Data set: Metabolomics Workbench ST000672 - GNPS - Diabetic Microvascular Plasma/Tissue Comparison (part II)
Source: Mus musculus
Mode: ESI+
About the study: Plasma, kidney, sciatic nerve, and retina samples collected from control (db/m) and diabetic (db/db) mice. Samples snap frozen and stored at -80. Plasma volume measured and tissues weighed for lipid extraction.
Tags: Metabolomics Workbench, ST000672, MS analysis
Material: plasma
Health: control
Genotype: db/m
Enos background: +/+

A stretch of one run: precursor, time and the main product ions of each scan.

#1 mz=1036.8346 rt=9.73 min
<pre>
(59.063 173)
(88.114 798)
(184.073 163)
(598.500 117)
(951.701 296)
(951.772 1000)
(976.648 225)
(1033.438 232)
</pre>

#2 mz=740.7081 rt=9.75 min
<pre>
(211.207 31)
(369.359 31)
(439.381 228)
(467.412 1000)
(495.443 865)
(523.472 949)
(551.508 232)
</pre>

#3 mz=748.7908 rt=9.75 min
<pre>
(59.066 33)
(88.115 383)
(102.128 21)
(184.076 34)
(209.011 55)
(370.367 24)
(385.277 12)
(427.386 20)
(629.531 16)
(731.745 101)
(731.774 196)
(731.813 17)
(748.793 1000)
</pre>

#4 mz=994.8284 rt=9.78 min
<pre>
(311.238 34)
(337.276 42)
(338.279 37)
(647.504 346)
(648.508 955)
(649.512 1000)
(696.507 106)
(697.513 148)
(977.754 286)
(991.598 48)
</pre>

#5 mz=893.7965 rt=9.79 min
<pre>
(311.243 76)
(312.243 41)
(547.473 648)
(548.476 1000)
(573.489 126)
(574.491 217)
(595.472 77)
(596.476 151)
(621.490 99)
(622.492 250)
(647.501 79)
(648.509 213)
(858.710 37)
(876.716 314)
</pre>

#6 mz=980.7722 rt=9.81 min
<pre>
(291.232 19)
(429.090 12)
(504.110 12)
(635.503 176)
(637.548 9)
(647.505 37)
(649.512 17)
(655.485 11)
(661.520 9)
(898.672 25)
(898.702 40)
(963.731 212)
(974.727 21)
(980.771 1000)
</pre>

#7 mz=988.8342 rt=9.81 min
<pre>
(88.080 10)
(88.114 123)
(893.492 17)
(907.532 24)
(923.575 5)
(925.502 5)
(953.586 6)
(953.628 13)
(971.767 7)
(985.641 5)
(985.745 7)
(988.833 1000)
</pre>

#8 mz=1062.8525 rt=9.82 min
<pre>
(88.114 80)
(100.112 8)
(184.082 8)
(283.045 10)
(357.063 11)
(898.657 23)
(898.712 23)
(977.789 24)
(1002.660 31)
(1002.734 18)
(1003.669 55)
(1024.724 12)
(1024.765 25)
(1062.845 1000)
</pre>

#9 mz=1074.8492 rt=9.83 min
<pre>
(100.116 25)
(184.074 25)
(718.499 18)
(745.512 28)
(746.525 54)
(989.689 61)
(989.732 53)
(997.800 57)
(997.857 27)
(1027.823 66)
(1056.923 83)
(1056.951 62)
(1071.334 44)
(1074.858 1000)
</pre>

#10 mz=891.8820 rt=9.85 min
<pre>
(88.112 109)
(576.508 67)
(577.505 86)
(578.529 75)
(592.493 99)
(594.527 94)
(604.539 87)
(617.509 71)
(618.525 79)
(786.781 145)
(856.894 71)
(874.707 81)
(874.762 153)
(891.873 1000)
</pre>

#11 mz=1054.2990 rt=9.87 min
<pre>
(207.032 15)
(221.085 54)
(267.000 12)
(281.052 94)
(295.104 23)
(341.019 43)
(355.071 195)
(369.124 16)
(415.038 28)
(429.089 113)
(503.108 94)
(577.126 29)
(1037.270 42)
(1054.295 1000)
</pre>

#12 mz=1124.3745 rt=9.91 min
<pre>
(88.113 272)
(89.011 15)
(184.076 111)
(1124.373 1000)
</pre>
